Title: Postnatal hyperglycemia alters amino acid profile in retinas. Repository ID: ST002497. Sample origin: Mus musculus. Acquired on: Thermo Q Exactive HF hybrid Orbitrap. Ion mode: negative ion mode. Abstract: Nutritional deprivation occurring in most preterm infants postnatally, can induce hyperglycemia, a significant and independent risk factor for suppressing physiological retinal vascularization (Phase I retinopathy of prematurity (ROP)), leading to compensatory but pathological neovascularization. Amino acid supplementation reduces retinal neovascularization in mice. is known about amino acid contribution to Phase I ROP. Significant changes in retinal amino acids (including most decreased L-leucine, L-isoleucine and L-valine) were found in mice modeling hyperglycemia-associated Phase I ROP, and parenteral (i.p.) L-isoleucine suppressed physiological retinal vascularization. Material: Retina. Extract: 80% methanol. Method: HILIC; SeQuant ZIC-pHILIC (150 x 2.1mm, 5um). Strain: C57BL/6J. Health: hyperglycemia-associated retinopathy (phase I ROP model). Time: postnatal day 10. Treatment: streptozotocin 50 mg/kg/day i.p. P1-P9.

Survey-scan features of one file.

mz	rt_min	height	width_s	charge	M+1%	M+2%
184.9670	8.37	2.1e4	44	-	-	-
223.0452	8.37	2.1e4	14	-	-	-
325.0417	8.40	7.0e4	14	-	-	-
326.0602	8.40	6.0e4	15	1	11	-
152.0221	8.40	5.4e4	18	-	-	-
151.0592	8.40	3.5e4	14	-	-	-
188.9384	8.40	3.4e4	20	-	-	-
121.0494	8.40	2.7e4	14	-	-	-
507.1455	8.40	2.6e4	11	-	-	-
370.0241	8.40	1.9e4	13	-	-	-
75.0075	8.42	1.8e5	15	-	-	-
303.0591	8.42	5.9e4	13	-	-	-
212.9998	8.42	2.8e4	15	-	-	-
242.1462	8.42	1.9e4	17	-	-	-
134.0269	8.44	4.1e4	15	-	-	-
214.0210	8.44	3.2e4	15	-	-	-
343.0528	8.44	3.0e4	17	-	-	-
235.0079	8.44	2.5e4	14	-	-	-
194.9902	8.44	1.9e4	21	-	-	-
347.0253	8.47	1.0e5	22	-	-	-
395.0955	8.47	5.0e4	13	1	19	-
108.0191	8.47	4.1e4	23	-	-	-
166.9563	8.47	2.5e4	48	-	-	-
384.0605	8.47	2.4e4	19	1	25	-
365.0358	8.49	8.1e4	50	-	-	-
187.0966	8.49	7.5e4	15	1	9	-
185.0922	8.49	6.1e4	18	1	10	-
222.0976	8.49	4.9e4	21	-	-	-
94.9960	8.49	3.6e4	33	-	-	-
265.0438	8.49	3.5e4	19	-	-	-
415.1093	8.49	3.4e4	11	-	-	-
437.0912	8.49	1.9e4	12	-	-	-
203.0665	8.49	1.9e4	17	-	-	-
195.0435	8.52	9.7e4	20	1	8	-
153.0293	8.52	7.9e4	18	-	-	-
324.0576	8.52	5.9e4	22	-	-	-
393.1275	8.52	4.8e4	11	-	-	-
417.0780	8.52	3.8e4	14	1	20	-
210.0764	8.52	3.0e4	16	-	-	-
346.0399	8.52	2.7e4	20	-	-	-
784.1512	8.56	3.2e4	16	1	36	-
150.0739	8.61	7.2e4	13	-	-	-
159.0288	8.61	5.4e4	17	-	-	-
145.0509	8.61	3.8e4	10	-	-	-
131.0352	8.61	3.4e4	14	-	-	-
129.0444	8.61	2.3e4	24	-	-	-
245.0657	8.61	1.8e4	18	-	-	-
173.0558	8.63	1.8e5	16	1	6	-
299.0517	8.63	3.9e4	16	-	-	-
416.0936	8.63	3.8e4	22	-	-	-
435.0889	8.63	3.0e4	13	-	-	-
236.0593	8.63	2.8e4	17	-	-	-
317.0623	8.63	2.6e4	17	-	-	-
361.1302	8.63	2.6e4	19	-	-	-
474.1229	8.63	2.4e4	12	-	-	-
364.0518	8.63	2.3e4	40	-	-	-
238.0385	8.63	2.0e4	17	-	-	-
518.0868	8.63	2.0e4	12	-	-	-
151.0380	8.65	1.3e5	16	-	-	-
81.0446	8.65	1.2e5	16	-	-	-
294.9930	8.65	9.5e4	19	1	7	-
125.0345	8.65	8.6e4	15	1	7	-
190.9703	8.65	3.4e4	6	-	-	-
177.0329	8.65	2.5e4	30	-	-	-
128.9912	8.65	2.3e4	6	-	-	-
372.9705	8.65	1.9e4	24	-	-	-
293.9968	8.67	2.5e4	18	-	-	-
150.0086	8.69	6.4e4	6	-	-	-
150.0750	8.69	6.3e4	8	-	-	-
496.1050	8.69	4.3e4	13	1	18	-
91.0388	8.69	2.8e4	6	-	-	-
215.1030	8.69	2.3e4	22	-	-	-
324.0071	8.69	1.9e4	13	-	-	-
256.0060	8.69	1.8e4	21	-	-	-
345.0552	8.71	1.0e5	17	-	-	-
234.0239	8.71	7.4e4	20	1	8	-
367.0370	8.71	4.0e4	17	-	-	-
85.0283	8.73	1.5e5	38	-	-	-
212.0158	8.73	1.4e5	23	1	5	-
93.0177	8.73	3.7e4	11	-	-	-
191.0660	8.73	3.7e4	15	-	-	-
277.9880	8.73	2.4e4	21	-	-	-
345.0226	8.75	4.5e4	18	-	-	-
384.0500	8.75	3.2e4	20	1	22	-
336.8982	8.75	2.4e4	27	1	30	-
76.9688	8.78	1.2e5	241	-	-	-
252.0086	8.78	2.0e4	25	-	-	-
174.9538	8.81	2.4e4	54	-	-	-
217.1074	8.81	2.4e4	11	-	-	-
455.1156	8.83	6.4e4	13	1	17	-
433.1335	8.83	6.3e4	13	1	16	-
233.0773	8.83	5.5e4	17	-	-	-
179.0341	8.83	4.7e4	18	1	13	-
173.9565	8.83	3.8e4	28	1	19	-
94.9624	8.83	3.8e4	28	-	-	-
477.0977	8.83	3.6e4	11	-	-	-
122.9664	8.83	3.2e4	16	-	-	-
143.0451	8.83	2.9e4	15	-	-	-
128.0705	8.85	1.1e5	16	-	-	-
154.0862	8.85	2.1e4	55	-	-	-
96.9762	8.87	1.0e5	152	-	-	-
300.0391	8.87	8.6e4	21	-	-	-
152.0011	8.87	2.6e4	14	-	-	-
145.0508	8.90	5.2e4	8	-	-	-
308.0983	8.90	3.6e4	15	-	-	-
410.0304	8.90	2.0e4	12	-	-	-
474.1111	8.90	1.9e4	22	-	-	-
83.0239	8.92	1.4e5	24	-	-	-
132.0555	8.92	8.7e4	14	-	-	-
163.0616	8.92	6.3e4	12	-	-	-
240.0542	8.92	5.5e4	21	-	-	-
131.0351	8.92	5.4e4	12	-	-	-
82.0399	8.92	5.2e4	17	-	-	-
136.0505	8.92	4.6e4	21	-	-	-
154.9462	8.92	4.6e4	68	-	-	-
122.0348	8.92	3.8e4	22	-	-	-
120.0555	8.92	3.2e4	22	-	-	-
150.0661	8.92	3.0e4	24	-	-	-
159.0665	8.92	2.2e4	14	-	-	-
344.0585	8.94	9.1e4	25	1	10	-
609.1402	8.94	4.2e4	21	1	30	-
311.0375	8.94	2.4e4	15	-	-	-
366.0663	8.97	1.1e5	24	1	13	-
282.1708	8.97	8.4e4	7	1	11	-
870.2513	8.97	3.5e4	16	1	44	-
93.0177	8.97	3.5e4	12	-	-	-
94.9964	8.97	3.2e4	17	-	-	-
89.0386	8.97	3.2e4	22	-	-	-
456.1008	8.97	3.2e4	24	-	-	-
261.0661	8.97	1.9e4	19	-	-	-
371.0827	8.99	1.5e5	14	-	-	-
587.1583	8.99	1.5e5	21	1	21	-
111.0551	8.99	2.3e4	18	-	-	-
121.0809	8.99	2.1e4	14	-	-	-
892.2330	8.99	1.9e4	19	1	57	-
130.0399	8.99	1.9e4	22	-	-	-
849.2718	8.99	1.9e4	16	-	-	-
109.0395	9.01	1.3e5	22	-	-	-
198.9795	9.01	4.8e4	15	-	-	-
121.0508	9.01	3.7e4	12	-	-	-
186.0776	9.01	3.5e4	12	-	-	-
133.0508	9.01	3.4e4	12	-	-	-
148.0505	9.01	3.3e4	22	-	-	-
123.0552	9.01	3.1e4	24	-	-	-
171.0667	9.01	2.6e4	11	-	-	-
134.0348	9.01	2.4e4	14	-	-	-
147.0665	9.01	2.2e4	14	-	-	-
462.1477	9.01	2.2e4	10	-	-	-
157.0510	9.01	2.2e4	22	-	-	-
177.0773	9.01	2.1e4	6	-	-	-
175.0617	9.01	2.0e4	10	-	-	-
118.0399	9.01	2.0e4	11	-	-	-
105.0446	9.01	2.0e4	15	-	-	-
95.0238	9.01	1.9e4	21	-	-	-
138.0662	9.01	1.9e4	15	-	-	-
267.0731	9.03	1.9e5	5	-	-	-
232.9241	9.03	7.8e4	19	-	-	-
116.0926	9.03	3.9e4	13	-	-	-
345.0796	9.03	3.9e4	26	-	-	-
116.0476	9.03	3.3e4	5	-	-	-
848.2687	9.06	5.4e4	16	-	-	-
105.0181	9.08	1.1e5	14	-	-	-
119.0337	9.08	8.2e4	14	-	-	-
323.0729	9.08	4.2e4	15	-	-	-
341.0721	9.08	3.8e4	15	-	-	-
173.0557	9.08	3.5e4	14	-	-	-
372.0860	9.08	2.3e4	17	-	-	-
697.2301	9.08	2.0e4	12	-	-	-
282.1682	9.11	9.1e4	14	-	-	-
414.1375	9.11	4.6e4	11	-	-	-
249.0069	9.11	2.2e4	16	-	-	-
305.0623	9.15	1.1e5	14	1	9	-
96.9762	9.15	9.3e4	30	-	-	-
232.0642	9.15	5.3e4	12	-	-	-
145.0508	9.15	4.9e4	10	-	-	-
419.1293	9.15	3.5e4	12	1	17	-
305.0111	9.15	3.1e4	12	-	-	-
143.0338	9.15	2.6e4	23	-	-	-
145.0607	9.15	2.6e4	16	-	-	-
367.0990	9.15	2.0e4	23	-	-	-
153.0271	9.15	1.8e4	11	-	-	-
212.0226	9.18	1.2e5	16	-	-	-
277.0860	9.18	1.1e5	14	1	16	-
114.0325	9.18	7.2e4	9	-	-	-
245.0427	9.18	5.2e4	14	-	-	-
436.1196	9.18	1.9e4	12	-	-	-
236.0042	9.20	1.1e5	17	1	7	-
114.0765	9.20	7.7e4	12	-	-	-
125.8991	9.20	7.5e4	70	-	-	-
154.0474	9.20	3.0e4	11	-	-	-
222.0435	9.22	4.2e4	19	-	-	-
288.0721	9.22	2.4e4	13	-	-	-
259.0044	9.22	2.3e4	13	-	-	-
122.9745	9.24	9.5e4	49	-	-	-
306.0826	9.24	5.2e4	15	-	-	-
381.0309	9.24	3.6e4	76	-	-	-
201.1236	9.24	2.6e4	15	-	-	-
253.0310	9.24	2.4e4	23	-	-	-
210.0433	9.24	2.3e4	23	-	-	-
507.1221	9.24	2.2e4	9	-	-	-
189.0395	9.26	1.8e5	14	1	8	-
485.1403	9.26	8.5e4	12	1	22	-
746.2510	9.26	6.6e4	10	1	32	-
254.0335	9.26	4.7e4	16	-	-	-
196.8659	9.26	2.9e4	46	-	-	-
378.1040	9.26	2.7e4	23	-	-	-
115.0518	9.26	2.6e4	14	-	-	-
339.0936	9.26	1.9e4	7	-	-	-
463.1583	9.28	1.3e5	16	1	24	-
114.0332	9.28	7.2e4	14	-	-	-
242.0405	9.28	7.1e4	16	-	-	-
114.0772	9.28	6.8e4	14	-	-	-
283.0681	9.28	3.8e4	17	-	-	-
177.0395	9.28	3.3e4	24	-	-	-
378.1339	9.28	2.0e4	16	-	-	-
206.0298	9.31	1.5e5	49	-	-	-
166.0169	9.31	4.2e4	20	-	-	-
140.9851	9.31	4.0e4	49	-	-	-
194.8677	9.31	3.1e4	43	-	-	-
203.0915	9.31	2.2e4	11	-	-	-
276.0541	9.31	2.2e4	18	-	-	-
427.0861	9.31	2.0e4	7	-	-	-
666.2152	9.31	1.9e4	12	-	-	-
229.0476	9.31	1.8e4	11	-	-	-
688.1964	9.31	1.8e4	8	-	-	-
187.1079	9.33	1.4e5	13	-	-	-
216.0983	9.33	3.6e4	15	-	-	-
124.0504	9.33	3.0e4	45	-	-	-
228.0984	9.36	3.5e4	13	-	-	-
91.0388	9.36	2.9e4	42	-	-	-
124.0062	9.36	2.8e4	17	-	-	-
282.1204	9.36	2.8e4	15	-	-	-
336.8982	9.36	2.7e4	18	-	-	-
151.0601	9.38	1.7e5	18	1	6	-
225.0544	9.38	1.0e5	31	1	11	-
202.0824	9.38	6.0e4	15	-	-	-
371.1093	9.38	5.8e4	20	-	-	-
145.0509	9.38	5.6e4	10	-	-	-
382.1207	9.38	4.2e4	18	-	-	-
121.0507	9.38	3.4e4	8	-	-	-
270.0650	9.38	3.3e4	15	-	-	-
243.0617	9.38	3.2e4	16	-	-	-
278.0812	9.38	3.2e4	15	-	-	-
437.1674	9.38	2.7e4	15	-	-	-
432.0089	9.38	2.4e4	20	-	-	-
400.0995	9.38	2.1e4	15	-	-	-
222.8643	9.38	2.0e4	15	-	-	-
189.0031	9.40	1.7e5	48	1	7	-
117.0181	9.40	1.3e5	24	-	-	-
180.0205	9.40	1.0e5	9	-	-	-
175.0714	9.40	6.4e4	27	-	-	-
170.9960	9.40	5.8e4	20	-	-	-
221.0595	9.40	4.7e4	16	-	-	-
355.0307	9.40	4.3e4	16	-	-	-
89.0385	9.40	3.2e4	32	-	-	-
596.2060	9.40	2.6e4	15	-	-	-
324.0569	9.40	2.5e4	18	-	-	-
207.0290	9.40	2.3e4	16	-	-	-
392.0599	9.40	2.1e4	18	-	-	-
332.1347	9.40	2.1e4	16	-	-	-
162.0398	9.40	2.0e4	15	-	-	-
163.0390	9.44	1.7e5	15	1	10	-
391.1544	9.44	1.2e5	15	1	17	-
168.0769	9.44	1.1e5	13	-	-	-
205.0822	9.44	9.5e4	16	-	-	-
371.1675	9.44	9.1e4	10	1	11	-
246.1090	9.44	4.3e4	16	-	-	-
364.0589	9.44	3.5e4	16	-	-	-
789.2356	9.44	3.3e4	14	1	38	-
403.5553	9.44	2.9e4	18	-	-	-
114.0185	9.44	2.6e4	18	-	-	-
217.1186	9.44	2.4e4	13	-	-	-
364.1101	9.44	2.0e4	21	-	-	-
586.1786	9.46	1.8e5	15	1	29	-
119.0491	9.46	8.9e4	15	-	-	-
399.0961	9.46	8.8e4	14	-	-	-
305.0446	9.46	7.2e4	17	1	14	-
161.0081	9.46	5.7e4	21	-	-	-
94.9629	9.46	3.5e4	31	-	-	-
89.0081	9.46	2.9e4	31	-	-	-
542.2147	9.46	2.8e4	10	-	-	-
377.1483	9.46	2.3e4	9	-	-	-
154.0611	9.46	2.2e4	18	-	-	-
175.0604	9.46	1.9e4	9	-	-	-
196.0735	9.48	1.4e5	13	-	-	-
189.0895	9.48	8.3e4	14	-	-	-
181.0629	9.48	7.9e4	15	-	-	-
461.1791	9.48	3.7e4	13	-	-	-
159.0401	9.48	2.9e4	12	-	-	-
238.0066	9.48	2.6e4	10	-	-	-
135.0557	9.48	2.5e4	10	-	-	-
96.9836	9.48	2.4e4	161	-	-	-
134.0600	9.48	2.3e4	15	-	-	-
594.2105	9.48	2.1e4	19	-	-	-
194.9048	9.48	1.9e4	10	-	-	-
315.9842	9.48	1.9e4	10	-	-	-
333.9948	9.48	1.9e4	10	-	-	-
180.0207	9.51	1.2e5	8	1	15	-
135.0566	9.51	1.1e5	10	-	-	-
241.0937	9.51	8.7e4	14	1	12	-
239.0030	9.51	8.6e4	13	-	-	-
290.0878	9.51	7.7e4	14	-	-	-
265.0439	9.51	7.4e4	19	-	-	-
316.9805	9.51	7.3e4	10	-	-	-
295.0838	9.51	7.0e4	10	-	-	-
334.9912	9.51	7.0e4	12	-	-	-
171.0765	9.51	6.8e4	19	-	-	-
235.9530	9.51	2.8e4	28	-	-	-
294.0876	9.51	2.2e4	9	-	-	-
146.9648	9.51	1.9e4	15	-	-	-
236.0235	9.51	1.9e4	17	-	-	-
135.0000	9.53	1.2e5	7	-	-	-
405.1041	9.53	1.2e5	21	1	17	-
245.1138	9.53	8.5e4	15	1	10	-
138.0218	9.53	7.7e4	13	-	-	-
338.0855	9.53	6.7e4	10	-	-	-
279.0525	9.53	6.4e4	10	-	-	-
242.1141	9.53	4.8e4	17	-	-	-
269.0625	9.53	4.1e4	11	-	-	-
212.0750	9.53	3.6e4	20	-	-	-
173.0808	9.53	3.4e4	13	-	-	-
333.1283	9.53	2.3e4	15	-	-	-
258.1092	9.53	2.1e4	17	-	-	-
278.0561	9.53	1.8e4	8	-	-	-
522.2458	9.55	9.1e4	10	1	34	-
308.9948	9.55	7.9e4	10	-	-	-
544.2280	9.55	7.7e4	10	1	23	-
116.9273	9.55	6.3e4	8	-	-	-
145.0509	9.55	6.1e4	14	-	-	-
220.0068	9.55	4.5e4	10	-	-	-
326.0726	9.55	4.3e4	14	-	-	-
271.0668	9.55	2.9e4	8	-	-	-
171.0666	9.55	2.5e4	8	-	-	-
159.0667	9.55	2.3e4	13	-	-	-
345.0672	9.55	2.1e4	17	-	-	-
342.1039	9.58	1.1e5	10	1	14	-
293.0488	9.58	5.3e4	7	-	-	-
350.0899	9.58	2.7e4	10	-	-	-
416.1420	9.58	2.1e4	10	-	-	-
282.0286	9.58	2.0e4	22	-	-	-
332.1250	9.60	1.1e5	15	-	-	-
303.0579	9.60	4.5e4	8	-	-	-
93.0177	9.60	3.8e4	40	-	-	-
168.0233	9.60	3.6e4	17	-	-	-
390.1405	9.60	1.9e4	16	-	-	-
135.0574	9.62	9.2e4	17	-	-	-
162.0761	9.62	6.0e4	17	-	-	-
132.0655	9.62	1.8e4	17	-	-	-
309.0460	9.64	1.6e5	22	1	12	-
363.1536	9.64	5.5e4	11	1	21	-
134.9994	9.64	5.5e4	6	-	-	-
345.1035	9.64	3.6e4	21	-	-	-
94.9962	9.64	3.4e4	71	-	-	-
105.9347	9.67	1.8e5	49	-	-	-
148.0617	9.67	7.3e4	20	-	-	-
502.2771	9.67	3.0e4	10	-	-	-
325.0409	9.67	2.6e4	28	-	-	-
144.0654	9.67	2.6e4	17	-	-	-
232.0932	9.67	2.4e4	49	-	-	-
335.0493	9.67	2.3e4	8	-	-	-
91.0387	9.67	2.2e4	10	-	-	-
152.9947	9.69	3.3e4	15	-	-	-
360.1297	9.69	3.0e4	11	-	-	-
369.0984	9.69	3.0e4	17	-	-	-
89.0384	9.69	2.6e4	24	-	-	-
205.8317	9.69	2.3e4	22	-	-	-
73.0283	9.72	1.4e5	15	-	-	-
160.0968	9.72	1.1e5	14	1	10	-
185.0058	9.72	6.2e4	14	-	-	-
146.0811	9.72	2.1e4	17	-	-	-
280.1048	9.72	1.8e4	20	-	-	-
262.1292	9.74	8.1e4	11	1	13	-
141.0157	9.74	7.9e4	14	-	-	-
220.1183	9.74	4.7e4	16	-	-	-
209.0659	9.74	2.5e4	18	-	-	-
544.3090	9.74	2.2e4	11	-	-	-
218.0485	9.74	1.9e4	19	-	-	-
95.9790	9.76	1.5e5	231	-	-	-
133.0131	9.76	1.4e5	23	-	-	-
107.9329	9.76	7.5e4	49	-	-	-
225.0373	9.76	4.7e4	13	-	-	-
144.0290	9.76	4.4e4	13	-	-	-
103.0025	9.76	3.6e4	17	-	-	-
383.2034	9.76	3.5e4	13	-	-	-
144.1018	9.76	3.4e4	15	-	-	-
350.0726	9.76	2.9e4	13	-	-	-
158.1175	9.76	2.9e4	14	-	-	-
187.0602	9.76	1.9e4	29	-	-	-
163.0237	9.79	1.6e5	13	1	4	-
211.0005	9.79	1.5e5	13	1	5	-
347.0252	9.79	9.8e4	15	1	11	-
206.1026	9.79	3.8e4	15	-	-	-
323.0616	9.79	2.6e4	10	-	-	-
212.8339	9.79	2.6e4	23	-	-	-
203.8336	9.79	2.5e4	30	-	-	-
175.0238	9.79	2.2e4	18	-	-	-
346.0555	9.81	4.9e4	17	-	-	-
341.0721	9.81	4.5e4	13	-	-	-
201.0872	9.81	4.0e4	14	-	-	-
94.9957	9.81	3.1e4	14	-	-	-
